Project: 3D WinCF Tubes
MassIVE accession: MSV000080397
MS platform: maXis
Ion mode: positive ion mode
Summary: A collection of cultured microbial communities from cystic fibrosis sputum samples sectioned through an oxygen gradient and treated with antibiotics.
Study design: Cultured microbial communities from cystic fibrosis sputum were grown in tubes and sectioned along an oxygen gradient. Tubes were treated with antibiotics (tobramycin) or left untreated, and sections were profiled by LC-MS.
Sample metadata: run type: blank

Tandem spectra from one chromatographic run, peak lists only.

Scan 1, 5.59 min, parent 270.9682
strong (>30%): 256.2621 123.0845 127.0772 97.9892 88.0769 140.0370 213.1134 256.2967 177.1320 106.0842 230.1406 231.1253 143.0880 175.1113

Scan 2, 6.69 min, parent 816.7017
strong (>30%): 184.0719 185.0779
medium (5-30%): 476.0201 151.0081 382.3376 570.9169 638.9214 353.9249 640.3392 199.0357 475.3784 636.5571 366.9748 476.1285

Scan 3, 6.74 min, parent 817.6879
strong (>30%): 184.0719
medium (5-30%): 185.0755 633.5789 455.3280 124.9993 140.0697 616.0910 723.4734 783.5997 339.2961 435.2079 479.9072 673.6226 675.6349

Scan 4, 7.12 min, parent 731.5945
strong (>30%): 184.0726
medium (5-30%): 185.0836 125.0349 337.2754 173.0286 272.1597 124.9993 584.1152 307.2849 503.1461 464.0263 443.2857 290.0256 184.1058

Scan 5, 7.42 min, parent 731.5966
strong (>30%): 184.0732
medium (5-30%): 185.0721 124.9982 337.2656 561.9328 620.1537 419.7919 591.5714 336.1728 377.3013 589.5168 607.5605 618.0961 277.0185

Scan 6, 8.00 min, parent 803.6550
strong (>30%): 184.0729
medium (5-30%): 57.9092 86.1004 623.5020 663.6273 146.9816 661.6190 660.7450 803.6528 765.5312 795.6087 607.8295 159.1039 186.1922

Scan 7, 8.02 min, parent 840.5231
strong (>30%): 184.0734 782.5641
medium (5-30%): 146.9832 780.5797 579.5392 837.6798 838.6830 784.5638 808.5703 781.5649 239.1843 291.2715 577.5138 578.5122

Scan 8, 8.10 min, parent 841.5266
strong (>30%): 184.0748
medium (5-30%): 782.5782 110.0283 577.5171 143.1545 783.5677 579.5332 67.9185 673.1794 694.5229 722.4692 207.9964 608.3596 781.5424

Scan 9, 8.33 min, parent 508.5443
strong (>30%): 508.5447
medium (5-30%): 184.0736 204.0817 215.0533 284.2931 121.1032 214.2204 258.2702 311.1267 347.1812 272.1929 225.0192 256.2647 256.3061

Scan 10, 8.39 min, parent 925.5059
strong (>30%): 922.0073
medium (5-30%): 923.0142 782.5718 809.5863 146.9799 339.2863 790.0016 327.0950 757.5564 193.1016 184.0385 783.5781 723.5104
weak (<5%): 108.0440

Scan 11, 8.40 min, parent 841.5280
strong (>30%): 184.0737
medium (5-30%): 577.5217 782.5629 780.5527 599.4954 723.4784 839.6760 418.8109 504.4225 722.5062 578.5167 659.5795 186.0786 837.4865

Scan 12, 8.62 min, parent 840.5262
strong (>30%): 184.0732 782.5662 185.0793
medium (5-30%): 146.9816 722.4656 578.5162 207.9964 577.5126 838.6263 654.5989 781.6008 579.5655 264.0201 599.5042
